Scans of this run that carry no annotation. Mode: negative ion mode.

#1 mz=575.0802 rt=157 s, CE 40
strong (>30%): 202.0788 203.0874 201.0722
weak (<5%): 198.7941 253.9966 497.8747 100.1283

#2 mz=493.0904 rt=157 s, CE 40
strong (>30%): 202.0788 203.0868
medium (5-30%): 201.0719 349.0471 403.0593 277.0259 331.0382 202.1028
weak (<5%): 313.0294 89.0246 259.0163 411.3317 58.9963 201.0258 56.0471

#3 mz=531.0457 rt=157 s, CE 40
strong (>30%): 202.0788 203.0870
medium (5-30%): 201.0728 201.0257
weak (<5%): 203.0509 349.0477 318.0232 291.0565 209.1137

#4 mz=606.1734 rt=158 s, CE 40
strong (>30%): 202.0788 203.0872 201.0716
medium (5-30%): 349.0483 403.0585 331.0383
weak (<5%): 259.0159 213.8471 201.0379 150.0643 177.9594 97.9845 146.1159

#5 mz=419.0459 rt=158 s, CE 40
strong (>30%): 202.0788 203.0869
medium (5-30%): 201.0722 201.0249 129.0049 291.0582 307.0332 199.0094
weak (<5%): 347.0116 247.8805 307.1353 239.0904 226.9840

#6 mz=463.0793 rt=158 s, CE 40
strong (>30%): 202.0788 203.0869
medium (5-30%): 201.0720 349.0484 202.1027 331.0399
weak (<5%): 373.0459 54.9640

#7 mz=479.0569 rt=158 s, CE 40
strong (>30%): 202.0788 203.0870 201.0716
medium (5-30%): 347.0135
weak (<5%): 401.0186 155.0351 201.9823 399.3881

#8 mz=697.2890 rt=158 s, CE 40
strong (>30%): 202.0788 203.0869 201.0715
medium (5-30%): 201.0246 291.0564 129.0049 199.0100 202.1031
weak (<5%): 89.0247 124.9691 190.7914

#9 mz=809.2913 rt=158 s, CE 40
strong (>30%): 202.0788 203.0870 201.0716
medium (5-30%): 403.0593 241.0069 313.0269 349.0493 89.0246 202.1028
weak (<5%): 331.0384 259.0163 201.0251 381.7495

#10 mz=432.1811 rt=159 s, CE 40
strong (>30%): 203.0871 202.0788 201.0727
weak (<5%): 306.0775 201.0246 71.0147

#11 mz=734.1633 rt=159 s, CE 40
strong (>30%): 202.0788 203.0870 201.0714
medium (5-30%): 61.9883
weak (<5%): 201.0232

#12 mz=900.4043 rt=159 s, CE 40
strong (>30%): 203.0871 202.0788 201.0719
medium (5-30%): 201.0262 291.0560 89.0247 199.0102
weak (<5%): 120.0591

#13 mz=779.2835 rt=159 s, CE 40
strong (>30%): 202.0788 203.0872 201.0719
medium (5-30%): 373.0501 89.0246
weak (<5%): 283.0177 241.0065 61.9887 319.0352 614.0931 358.2079 427.2416

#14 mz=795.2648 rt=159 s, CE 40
strong (>30%): 203.0867 202.0788 201.0709
medium (5-30%): 89.0246 201.0251

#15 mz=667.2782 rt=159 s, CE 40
strong (>30%): 202.0788 203.0871 201.0717
medium (5-30%): 201.0247
weak (<5%): 261.0464 191.0322 230.7370 572.9052 382.8524 238.2097 91.0077

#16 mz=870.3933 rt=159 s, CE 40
strong (>30%): 203.0868 202.0788 201.0709
medium (5-30%): 261.0475 201.0255 89.0247 129.0052
weak (<5%): 171.0158 514.9089 778.1671 224.0462

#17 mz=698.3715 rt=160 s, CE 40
strong (>30%): 202.0788 203.0869
medium (5-30%): 201.0717 89.0244 201.0261 202.0283
weak (<5%): 292.9264 129.0041 547.7850 422.4690

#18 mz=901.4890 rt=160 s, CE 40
strong (>30%): 202.0788 203.0871
medium (5-30%): 201.0715 89.0245 201.0247 291.0584
weak (<5%): 85.0468 233.8812 833.1447 616.7211 685.8340 271.9062

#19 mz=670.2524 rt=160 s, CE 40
strong (>30%): 203.0870 202.0788 201.0720
medium (5-30%): 173.9901
weak (<5%): 264.0217 160.1435 508.3867 69.9004 201.0241 493.8927 62.0618 241.7951 216.9557

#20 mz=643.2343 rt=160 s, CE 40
strong (>30%): 202.0788 203.0870
medium (5-30%): 201.0721 146.9715
weak (<5%): 606.8717 342.1274

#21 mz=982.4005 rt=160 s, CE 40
strong (>30%): 203.0867 202.0788 201.0715
weak (<5%): 89.0247 201.0231 306.2798 466.4128 177.1963

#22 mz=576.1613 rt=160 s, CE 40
strong (>30%): 202.0788 203.0870 201.0719
weak (<5%): 201.0251 547.5847 203.0499 255.0242

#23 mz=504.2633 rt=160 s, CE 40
strong (>30%): 202.0788 203.0870
medium (5-30%): 201.0716 504.2628 119.0170
weak (<5%): 203.0513 305.7418 194.1270 193.8859 57.0876 53.0341

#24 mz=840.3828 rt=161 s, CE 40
strong (>30%): 203.0868 202.0788 201.0717
medium (5-30%): 171.0159 89.0245 231.0363
weak (<5%): 201.0255 606.8964 191.9898 186.0233

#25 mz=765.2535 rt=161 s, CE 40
strong (>30%): 203.0869 202.0788 201.0710
medium (5-30%): 201.0262
weak (<5%): 89.0243 346.8964 147.0324

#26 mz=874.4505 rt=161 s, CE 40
strong (>30%): 203.0868 202.0788 201.0716
medium (5-30%): 61.9885
weak (<5%): 201.0253 405.2206 341.9532 160.8384 155.9852

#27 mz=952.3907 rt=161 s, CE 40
strong (>30%): 202.0788 203.0873 201.0715
medium (5-30%): 201.0256
weak (<5%): 89.0248 153.0813 313.7097 347.1297 187.0817 502.0918 266.1370

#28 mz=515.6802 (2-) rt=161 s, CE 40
strong (>30%): 202.0788 203.0867
medium (5-30%): 201.0714 78.9590 201.0253
weak (<5%): 134.0477 101.0025 231.4142 71.6858 81.4639 61.9376

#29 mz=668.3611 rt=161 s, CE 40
strong (>30%): 202.0788 203.0873
medium (5-30%): 201.0714 201.0244 59.0140 202.0296

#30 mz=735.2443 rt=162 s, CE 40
strong (>30%): 202.0788 203.0870 201.0712
medium (5-30%): 201.0271
weak (<5%): 203.0510 171.1139 202.0284

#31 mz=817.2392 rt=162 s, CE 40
strong (>30%): 202.0788 203.0870
medium (5-30%): 201.0713 201.0254
weak (<5%): 156.9227 221.9945 244.0946 565.7404 61.9886 62.0544

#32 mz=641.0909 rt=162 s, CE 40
strong (>30%): 202.0788 203.0870
medium (5-30%): 201.0709
weak (<5%): 201.0254 202.9780 118.9050 85.9142 306.0165 275.8888

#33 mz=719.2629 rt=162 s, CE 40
strong (>30%): 203.0869 202.0788 201.0716
medium (5-30%): 201.0266
weak (<5%): 606.9156 221.1196 152.9917

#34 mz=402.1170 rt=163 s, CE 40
strong (>30%): 202.0788 203.0871
medium (5-30%): 201.0715 201.0256 142.0517
weak (<5%): 203.0516 203.0238

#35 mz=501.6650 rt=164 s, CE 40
strong (>30%): 202.0788 203.0869 201.0716
medium (5-30%): 78.9592 201.0266
weak (<5%): 134.0474 202.0288 203.0534

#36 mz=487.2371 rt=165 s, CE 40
strong (>30%): 202.0788 203.0868 201.0716
medium (5-30%): 487.2382 96.9602 201.0262
weak (<5%): 202.9788 59.0137

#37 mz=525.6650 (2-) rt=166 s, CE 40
strong (>30%): 203.0870 202.0788 201.0716
medium (5-30%): 201.0255 78.9593
weak (<5%): 134.0475 51.6752 202.0275 137.0372 446.2788 202.0533 328.6233 189.8214 818.2699 78.0319

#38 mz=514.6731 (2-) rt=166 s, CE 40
strong (>30%): 203.0871 202.0788 201.0716
medium (5-30%): 78.9592 201.0257 134.0476
weak (<5%): 854.2396 726.8400 219.0825 64.0014 614.9908 57.5453 142.9412 66.4487 287.9688 1022.3879

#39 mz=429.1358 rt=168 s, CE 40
strong (>30%): 202.0788 203.0869 201.0716
medium (5-30%): 61.9884 201.0261
weak (<5%): 202.0575

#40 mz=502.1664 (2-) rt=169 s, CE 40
strong (>30%): 202.0788 203.0868 201.0715
medium (5-30%): 78.9591
weak (<5%): 134.0471 201.0282 330.3378 385.4268 917.6647 826.7883

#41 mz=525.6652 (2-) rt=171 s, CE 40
strong (>30%): 202.0788 203.0872 201.0715
medium (5-30%): 78.9590 134.0474
weak (<5%): 81.6192 395.4026 66.8031 82.0017 96.9692 548.0065 194.3846

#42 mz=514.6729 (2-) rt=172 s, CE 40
strong (>30%): 202.0788 203.0868 201.0712 78.9590
medium (5-30%): 134.0473
weak (<5%): 103.3048 332.7230 287.3632 327.4097 98.8095

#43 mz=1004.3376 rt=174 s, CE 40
strong (>30%): 203.0868 202.0788 201.0713
weak (<5%): 78.9589 476.7407 197.1558

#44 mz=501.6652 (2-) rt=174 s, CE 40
strong (>30%): 202.0788 203.0868 201.0717
medium (5-30%): 78.9592 134.0479

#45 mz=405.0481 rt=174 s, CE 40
strong (>30%): 203.0871 202.0788 201.0714
medium (5-30%): 112.9885 142.9988
weak (<5%): 99.0091 201.0929 173.0097 201.0305 59.0139 405.0525

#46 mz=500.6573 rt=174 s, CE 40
strong (>30%): 203.0869 202.0788 201.0716
medium (5-30%): 78.9595
weak (<5%): 202.1031 134.0476 219.0819

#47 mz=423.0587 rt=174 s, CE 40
strong (>30%): 202.0788 203.0870 201.0713
weak (<5%): 201.0266 112.9878

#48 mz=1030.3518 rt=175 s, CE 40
strong (>30%): 202.0788 203.0867 201.0716
weak (<5%): 78.9591

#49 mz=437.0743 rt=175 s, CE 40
strong (>30%): 202.0788 203.0868
medium (5-30%): 201.0715
weak (<5%): 201.0928

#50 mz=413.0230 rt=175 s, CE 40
strong (>30%): 202.0788 203.0869 201.0714
medium (5-30%): 134.0473 328.0463
weak (<5%): 201.0931 78.9593 61.9887

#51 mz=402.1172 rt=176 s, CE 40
strong (>30%): 202.0788 203.0866 201.0716
medium (5-30%): 328.0439
weak (<5%): 134.0474 144.0463

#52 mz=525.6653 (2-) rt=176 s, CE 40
strong (>30%): 202.0788 203.0869 201.0711
medium (5-30%): 78.9590 134.0472 202.1029
weak (<5%): 223.9759 58.2591 767.9496 56.1111 96.3417

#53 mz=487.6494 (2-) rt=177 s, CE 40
strong (>30%): 202.0788 203.0869 201.0715
medium (5-30%): 78.9592
weak (<5%): 606.9481 169.2171 287.8719 335.9660 605.2166 52.3869 399.2523 349.6819 447.1733 77.4920 102.4368 400.5486 355.7825 50.9603 57.9691

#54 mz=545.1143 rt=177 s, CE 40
strong (>30%): 202.0788 203.0876 201.0725
weak (<5%): 300.1135 69.0220

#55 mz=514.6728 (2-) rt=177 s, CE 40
strong (>30%): 202.0788 203.0870 201.0717
medium (5-30%): 78.9591 134.0473
weak (<5%): 201.0273 277.2208 163.2766 97.8792 1015.9490 158.9262 115.3533 359.0916 93.2951 431.4915 96.9700 75.4393

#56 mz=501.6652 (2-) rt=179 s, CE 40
strong (>30%): 203.0868 202.0788 201.0717
medium (5-30%): 78.9590 134.0478
weak (<5%): 158.9258 367.2928 54.8705 203.0536 61.0028 170.1906 97.5868 201.0259 116.4762 75.5303 51.2794 50.1760

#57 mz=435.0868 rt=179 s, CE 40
strong (>30%): 202.0788 203.0872 201.0716
medium (5-30%): 87.0092
weak (<5%): 61.9887 171.9857 186.8865 102.9532 201.0262 258.7782

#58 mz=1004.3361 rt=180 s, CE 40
strong (>30%): 202.0788 203.0868 201.0718
weak (<5%): 202.1146 143.9541 219.0815 226.0132 474.3036 203.0518 164.8861

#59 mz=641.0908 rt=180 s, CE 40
strong (>30%): 202.0788 203.0871 201.0714
weak (<5%): 201.0929 61.9886

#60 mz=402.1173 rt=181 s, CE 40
strong (>30%): 203.0870 202.0788 201.0714
medium (5-30%): 202.0558
weak (<5%): 142.0497 104.8521 59.0142 108.8437 52.0141

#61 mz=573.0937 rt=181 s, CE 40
strong (>30%): 202.0788 203.0873
medium (5-30%): 201.0724 202.1028
weak (<5%): 114.0573 203.0517 326.9551 276.2349 483.7137 97.8857 202.0547

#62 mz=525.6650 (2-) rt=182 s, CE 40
strong (>30%): 202.0788 203.0870 201.0720
medium (5-30%): 78.9593
weak (<5%): 181.9593 470.5385 133.3552 454.5993 95.8660 56.7051 100.8765 186.7984 225.2146 50.0644 109.5679

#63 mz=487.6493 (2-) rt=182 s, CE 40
strong (>30%): 203.0868 202.0788 201.0719
medium (5-30%): 78.9592 134.0477
weak (<5%): 259.7207 713.0819 197.1443 140.7868 136.3600 391.9056 954.8596 53.3965 379.9211 277.6578

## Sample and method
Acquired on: Thermo Orbitrap Exploris 120
Sample: run type: pooled QC; material: Colon; chromatography: HILIC; Premier ZHILIC column (2.1 × 100 mm, 1.7 μm)
Project: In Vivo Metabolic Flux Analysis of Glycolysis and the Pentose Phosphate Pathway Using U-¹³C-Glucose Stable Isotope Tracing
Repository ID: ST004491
